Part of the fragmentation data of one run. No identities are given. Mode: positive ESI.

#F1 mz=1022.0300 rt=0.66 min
101.000/28
154.095/31
156.101/23
226.090/28
304.735/33
361.163/35
371.951/33
471.249/16
605.637/5
825.600/28
830.095/33
881.678/17
926.624/12
941.277/20
943.990/100
944.926/16
944.981/14
945.036/21

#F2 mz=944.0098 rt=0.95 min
244.931/51
259.982/42
507.495/85
548.878/49
589.644/32
589.760/70
590.954/100
626.946/57
634.694/55
689.829/68
720.753/64
728.565/57
734.642/75
745.308/70
772.950/89
776.689/72
931.713/42
938.036/38

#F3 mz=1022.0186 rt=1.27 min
270.969/35
341.980/15
537.962/11
552.737/29
577.170/18
599.866/25
721.668/14
943.982/100
944.687/10
944.988/33
945.941/9
948.351/18

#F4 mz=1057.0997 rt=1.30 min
129.049/27
136.072/100
138.085/28
140.816/15
470.061/23
650.231/30
677.983/20
684.653/21
689.719/26
690.640/19
756.587/19
757.869/20
783.633/22
793.402/31
815.701/23
943.962/42
944.015/39
944.998/20

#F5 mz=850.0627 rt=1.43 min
319.925/45
386.902/46
433.950/55
462.806/27
470.951/40
481.103/29
594.002/36
598.346/34
655.108/42
675.953/36
677.656/34
694.012/35
720.668/34
806.987/34
808.005/100
809.010/36
833.239/31
845.261/29

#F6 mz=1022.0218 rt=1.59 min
364.887/25
372.949/32
444.078/18
457.810/26
486.663/29
559.721/25
625.730/15
641.017/30
679.616/25
904.971/20
943.983/100
944.104/23
944.990/57
945.408/31
945.945/25
990.734/20

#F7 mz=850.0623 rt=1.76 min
404.832/25
473.156/20
654.283/18
808.002/100
808.990/13
809.964/33
812.651/18

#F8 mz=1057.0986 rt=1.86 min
107.967/46
136.072/100
640.786/31
692.723/27
721.357/50
753.923/27
759.255/27
760.199/29
762.324/52
803.142/29
810.746/37
888.836/27
892.739/44
915.961/28
943.997/92
944.723/29
944.982/69
949.004/36

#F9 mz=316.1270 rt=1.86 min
53.978/66
123.078/43
126.016/48
133.102/40
154.011/43
221.911/32
227.052/29
239.240/50
256.076/41
256.260/30
260.021/32
260.066/100
263.893/23

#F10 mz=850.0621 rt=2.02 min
346.963/21
364.902/17
411.943/38
432.976/32
436.861/18
473.044/30
480.828/17
494.594/45
583.979/28
676.021/24
695.760/28
752.706/26
792.926/17
806.457/24
807.983/100
808.968/26
809.019/33
810.038/17

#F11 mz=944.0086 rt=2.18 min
132.994/55
133.981/51
357.082/100
420.931/56
441.298/93
455.106/45
458.547/35
547.220/53
551.026/36
584.768/38
602.545/38
642.162/42
655.210/71
659.941/47
721.390/64
750.010/44
867.961/47
903.002/49

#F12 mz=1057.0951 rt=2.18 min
109.982/23
122.124/24
123.032/13
136.071/64
136.099/18
139.081/23
205.915/18
480.095/21
534.786/20
638.727/14
702.184/13
779.966/14
806.716/20
845.695/20
943.988/100
944.964/15
944.991/17
945.991/19

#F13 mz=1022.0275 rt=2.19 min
86.964/5
221.114/42
737.018/45
792.612/26
823.719/26
943.982/100
944.982/27
945.035/35
950.071/27
981.559/12

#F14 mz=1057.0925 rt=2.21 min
136.072/100
253.198/21
451.948/20
481.204/18
626.622/23
653.799/19
685.086/24
789.964/19
790.731/18
791.733/24
812.351/21
848.255/24
886.702/25
933.750/22
941.624/21
943.997/44
944.961/30
945.800/25

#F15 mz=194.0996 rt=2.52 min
93.925/5
103.959/50
129.060/49
138.961/46
151.059/31
152.065/100
165.074/40
166.080/25
167.066/36
191.076/40

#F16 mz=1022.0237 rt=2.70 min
75.923/29
175.033/31
277.106/36
364.814/46
449.843/29
475.766/31
503.557/43
580.938/23
614.810/29
621.168/25
649.729/28
679.019/23
686.664/24
943.996/100
945.022/49
945.958/32
990.032/28
1011.977/24

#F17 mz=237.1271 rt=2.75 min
86.941/25
104.051/30
105.059/56
109.066/25
117.061/47
123.044/29
123.083/44
131.049/48
132.046/37
133.055/100
134.054/48
136.051/41
148.079/52
150.055/35
151.091/25
152.069/26
165.076/38
180.102/31

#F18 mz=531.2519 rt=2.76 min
134.983/14
147.019/14
178.154/18
209.956/17
277.115/100
277.150/15
278.121/30
280.053/14
307.172/22
359.897/18
408.283/15
423.245/15
430.883/12
449.084/12
451.483/13
466.036/21
466.960/12
501.198/11

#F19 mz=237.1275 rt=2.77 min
92.054/30
101.953/32
103.060/37
106.073/33
117.059/38
119.047/49
121.064/54
133.051/61
136.053/41
148.052/63
148.074/100
149.011/30
149.081/49
150.057/71
151.080/55
164.072/33
165.079/50
180.103/45

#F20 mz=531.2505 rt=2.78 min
86.865/14
153.099/11
201.950/12
216.129/13
264.080/13
265.307/11
275.277/11
277.115/100
278.114/39
279.111/9
280.166/11
298.929/10
314.050/11
344.066/14
403.895/11
437.947/11
452.807/12
459.148/12

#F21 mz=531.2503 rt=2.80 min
136.978/8
153.005/10
157.811/10
175.835/7
196.236/6
208.243/10
208.922/11
245.892/8
255.850/11
259.104/7
263.088/7
277.113/100
278.118/23
279.131/7
280.116/7
360.872/10
498.803/7
499.866/7

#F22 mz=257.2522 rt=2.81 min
116.050/21
117.055/14
123.083/16
133.026/20
133.052/59
134.058/20
136.053/20
138.066/16
148.052/25
148.075/60
149.084/18
150.056/22
151.076/35
152.077/21
165.080/52
166.081/15
180.102/100
181.103/35

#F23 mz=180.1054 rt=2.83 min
89.036/20
99.927/22
103.054/19
104.050/51
105.060/21
106.068/21
108.051/19
117.057/26
118.049/22
121.065/27
132.043/20
133.053/100
134.062/36
136.077/29
148.074/41
163.912/20
165.078/55
166.082/22

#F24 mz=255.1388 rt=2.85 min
117.059/32
122.063/21
133.026/11
133.054/53
134.059/12
136.051/15
138.066/21
148.053/24
148.077/50
149.082/27
150.057/18
151.076/38
152.079/11
160.074/11
165.080/51
180.102/100
181.107/13
192.103/10

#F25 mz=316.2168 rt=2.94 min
66.888/23
95.084/21
102.093/100
108.053/25
115.044/19
123.115/41
127.013/19
128.112/25
134.073/18
136.920/19
141.054/20
151.184/25
154.011/19
161.197/18
196.083/31
197.076/20
258.073/25
272.041/22

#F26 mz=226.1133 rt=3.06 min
54.903/15
73.012/11
89.096/19
91.054/100
101.953/13
106.042/12
115.960/11
116.050/13
117.933/11
118.943/13
120.950/12
131.032/13
136.058/14
148.058/50
158.948/14
168.004/15
169.092/14
197.976/12

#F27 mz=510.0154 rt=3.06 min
91.056/32
158.209/43
167.012/31
181.062/21
184.982/26
189.947/33
247.896/21
254.940/21
256.177/27
264.922/29
288.025/100
305.030/19
307.891/27
308.862/23
331.201/20
332.085/26
338.939/27
471.193/24

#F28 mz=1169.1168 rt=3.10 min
57.994/14
139.062/12
174.886/12
202.896/15
215.074/10
247.777/12
248.089/100
249.155/11
250.090/17
251.955/11
309.146/10
465.129/12
486.176/11
643.287/17
723.979/11
888.617/13
924.952/11
949.648/12

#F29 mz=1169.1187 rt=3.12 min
203.078/10
247.142/15
247.261/11
247.990/15
248.089/100
249.093/22
250.104/11
263.260/15
266.097/12
463.106/14
496.890/13
625.950/12
692.985/10
812.980/11
862.142/11
919.265/11
990.484/15
991.530/13

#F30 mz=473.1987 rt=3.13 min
109.844/21
140.896/21
215.842/26
220.044/14
248.088/100
249.091/67
252.141/12
260.098/12
266.093/11
292.124/8
301.146/21
375.829/14
385.248/21

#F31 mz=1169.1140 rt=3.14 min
101.002/15
247.758/10
247.796/13
248.090/100
249.098/65
250.088/13
276.113/20
463.101/12
566.631/11
675.689/13
704.680/13
773.060/14
793.682/11
795.775/15
805.568/10
845.150/11
1019.137/12
1124.086/11

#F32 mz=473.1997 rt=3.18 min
86.028/8
157.039/7
179.061/6
186.922/8
230.758/8
236.291/10
243.088/9
248.090/100
249.096/14
250.098/7
250.139/8
255.064/11
263.902/8
308.827/6
357.199/6
374.014/6
388.227/6
470.281/8

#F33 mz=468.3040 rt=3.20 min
53.947/49
107.052/41
119.051/43
129.071/40
152.104/60
155.090/43
185.093/73
253.208/50
270.127/40
323.137/43
355.203/54
358.240/74
360.248/42
387.245/47
390.262/100
400.261/72
418.259/50
450.297/63

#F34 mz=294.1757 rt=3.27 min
93.073/21
103.054/39
109.028/21
131.014/21
131.048/100
132.054/23
133.052/28
135.043/36
159.043/21
160.074/21
161.096/23
163.075/42
176.044/27
176.945/23
177.061/20
191.068/44
202.106/22
209.028/22

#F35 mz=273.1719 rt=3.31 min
95.088/25
139.062/25
148.056/25
157.908/25
166.999/23
171.098/26
172.107/25
183.100/25
185.118/100
187.031/25
198.127/65
198.868/30
199.131/28
201.055/23
212.136/30
226.157/29
271.054/27
271.177/69

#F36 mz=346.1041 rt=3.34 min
73.976/14
96.120/18
129.017/14
137.986/29
141.026/14
151.995/21
157.037/16
169.017/79
169.981/19
171.033/17
175.980/15
211.169/15
219.964/22
250.003/100
252.005/26
278.025/14
297.204/14
346.099/43

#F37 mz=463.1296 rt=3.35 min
102.092/67
141.040/49
165.015/90
217.034/43
222.172/39
223.039/75
261.020/14
264.971/45
267.894/65
270.795/22
280.910/68
285.152/39
322.129/54
395.254/74
396.902/58
439.168/100

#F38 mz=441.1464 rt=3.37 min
76.048/37
169.067/45
173.061/53
177.055/100
179.056/37
191.038/39
191.066/47
195.028/75
205.046/72
217.052/40
219.037/54
223.066/54
225.095/37
233.046/58
235.065/42
237.039/70
251.049/51
261.034/37

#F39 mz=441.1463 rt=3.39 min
149.059/26
161.059/17
167.030/24
171.119/16
177.053/100
178.060/29
187.039/19
191.034/17
195.027/56
205.047/63
221.047/16
231.073/17
233.044/26
237.040/20
251.055/44
307.045/21
325.056/70
335.041/18

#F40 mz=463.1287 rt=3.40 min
112.083/78
137.030/95
149.968/76
155.033/84
165.015/71
176.982/75
177.056/82
178.059/82
188.073/76
198.989/73
202.055/84
247.054/80
276.928/100
290.046/75
332.103/82
339.075/84
349.113/100
367.851/84

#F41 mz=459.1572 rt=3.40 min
171.080/21
177.057/21
178.064/16
189.060/22
191.037/17
191.104/20
195.032/39
223.059/21
233.039/63
237.038/24
251.048/25
269.111/18
307.054/22
325.057/100
331.049/17
354.056/21
377.124/23
441.143/20

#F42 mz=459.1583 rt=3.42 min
95.052/22
151.003/22
176.834/22
177.054/74
183.114/29
195.025/26
203.067/33
205.049/100
219.033/24
231.132/32
233.042/32
247.067/25
251.055/27
307.050/75
308.045/24
321.054/33
321.136/24
325.057/55

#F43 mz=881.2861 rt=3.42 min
171.122/42
179.104/39
229.050/38
233.080/38
251.056/65
262.047/39
275.056/48
307.050/58
311.067/46
325.052/87
326.060/55
349.138/56
367.130/51
423.119/47
441.144/100
442.148/87
459.155/50
460.148/79

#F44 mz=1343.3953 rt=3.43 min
168.001/45
227.130/45
282.239/46
341.152/45
341.222/37
380.102/44
463.117/100
463.130/42
464.129/55
493.347/34
595.046/50
634.173/33
682.084/37
771.088/33
809.897/35
872.689/36
1204.021/35
1211.948/35

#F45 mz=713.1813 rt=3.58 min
98.117/9
249.941/12
279.954/8
307.120/8
335.708/9
340.212/9
348.080/8
350.986/10
368.080/100
369.082/17
369.136/9
369.219/10
370.070/34
371.077/9
374.438/10
386.077/18
395.781/9
434.967/8

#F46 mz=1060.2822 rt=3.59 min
258.714/2
272.186/2
282.239/2
283.193/2
315.948/3
323.893/2
342.396/2
346.370/2
352.132/2
368.080/100
369.083/20
370.079/31
371.079/10
372.065/3
386.093/20
387.089/4
388.092/8
391.084/2

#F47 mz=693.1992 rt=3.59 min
98.103/10
99.079/7
112.112/10
226.797/7
230.031/8
250.005/29
252.004/12
278.015/9
279.125/8
320.984/7
343.705/8
345.800/7
346.098/100
347.096/21
348.094/38
349.039/7
349.125/8
362.852/8

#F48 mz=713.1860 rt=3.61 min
132.988/12
156.947/12
314.912/11
368.080/100
369.069/13
369.085/11
369.288/16
370.049/11
370.078/13
371.080/13
372.066/9
390.061/11
411.879/10
424.229/10
472.149/12
480.026/15
480.872/13
509.988/11

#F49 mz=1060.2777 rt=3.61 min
133.983/20
254.870/17
341.009/15
368.078/100
369.086/49
370.077/32
377.897/15
524.053/15
587.332/13
727.138/15
731.594/13
734.714/14
739.761/20
927.006/16
944.045/16
945.009/16
945.061/13
946.021/15

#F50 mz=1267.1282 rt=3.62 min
144.063/32
235.069/38
278.032/48
280.307/40
291.044/44
328.981/50
340.351/37
343.170/33
346.094/100
347.099/46
348.087/67
348.107/38
349.098/38
350.095/31
612.765/39
800.759/30
944.993/38
993.444/46

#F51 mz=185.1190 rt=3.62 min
66.033/91
97.992/75
99.970/60
100.936/100
101.950/89
104.960/84
116.069/24
139.995/71

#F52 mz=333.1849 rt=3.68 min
96.933/49
103.053/94
105.074/58
118.076/48
131.047/79
132.083/57
133.978/52
149.058/52
151.069/54
163.072/100
167.066/55
179.077/56
182.917/62
191.075/88
192.062/49
203.109/45
241.987/47
258.934/50

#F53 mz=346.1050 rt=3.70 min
84.913/27
112.109/25
117.014/32
125.993/29
126.012/32
137.980/36
141.024/29
151.993/50
154.006/26
169.014/44
216.981/24
217.967/38
250.007/100
250.995/36
251.999/37
276.013/37
276.994/24
278.018/35

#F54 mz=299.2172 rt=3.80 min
96.092/29
104.033/25
158.096/30
168.086/39
169.096/34
182.094/26
183.101/43
183.132/27
185.123/24
187.059/29
196.095/31
198.127/100
210.077/33
210.128/27
212.143/27
215.092/29
224.137/26
255.202/32

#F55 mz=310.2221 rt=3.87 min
45.023/23
57.933/24
87.884/22
91.058/27
105.036/21
105.072/20
127.061/22
128.061/36
129.069/100
130.070/19
155.055/20
156.110/21
183.071/21
195.109/19
210.115/19
225.092/19
271.103/21
292.203/25

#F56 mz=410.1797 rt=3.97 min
123.024/28
133.065/21
141.073/18
145.080/17
147.127/27
165.077/100
186.061/23
191.070/25
201.066/22
202.871/27
221.064/20
258.035/20
266.950/23
269.068/23
275.112/25
278.181/24
340.968/19
357.007/19

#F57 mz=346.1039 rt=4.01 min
99.002/19
114.009/22
124.931/22
126.012/18
132.978/19
141.975/16
169.017/15
169.978/21
184.958/18
216.987/19
218.982/16
219.967/15
244.991/18
250.003/100
252.001/34
278.005/18
286.080/17
325.022/16

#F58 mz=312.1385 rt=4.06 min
129.021/38
131.015/19
139.010/18
155.926/17
160.062/15
168.030/18
183.071/47
184.116/16
184.952/19
198.134/22
220.026/14
246.898/15
253.083/100
254.081/31
255.083/19
268.214/27
269.212/20
270.078/14

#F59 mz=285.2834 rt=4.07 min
126.104/76
142.037/61
145.092/39
156.085/55
157.104/39
162.039/35
185.123/100
194.020/76
205.153/43
206.041/77
219.112/46
222.092/47
224.131/39
225.163/54
228.102/73
266.973/16
283.022/49

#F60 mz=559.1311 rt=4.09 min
103.052/44
153.064/33
156.138/34
171.007/34
173.072/41
186.050/31
188.053/35
225.904/31
270.075/36
275.030/43
277.067/31
291.053/100
292.053/43
309.063/45
318.112/35
325.025/40
396.169/35
526.090/43

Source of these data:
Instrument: maXis
Preparation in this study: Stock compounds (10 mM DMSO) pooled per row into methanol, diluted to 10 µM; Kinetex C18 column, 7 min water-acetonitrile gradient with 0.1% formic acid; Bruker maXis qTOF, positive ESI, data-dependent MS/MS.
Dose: 10 µM
Run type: standard
Extract: methanol
Study: NIH Pharmacologically Active Library
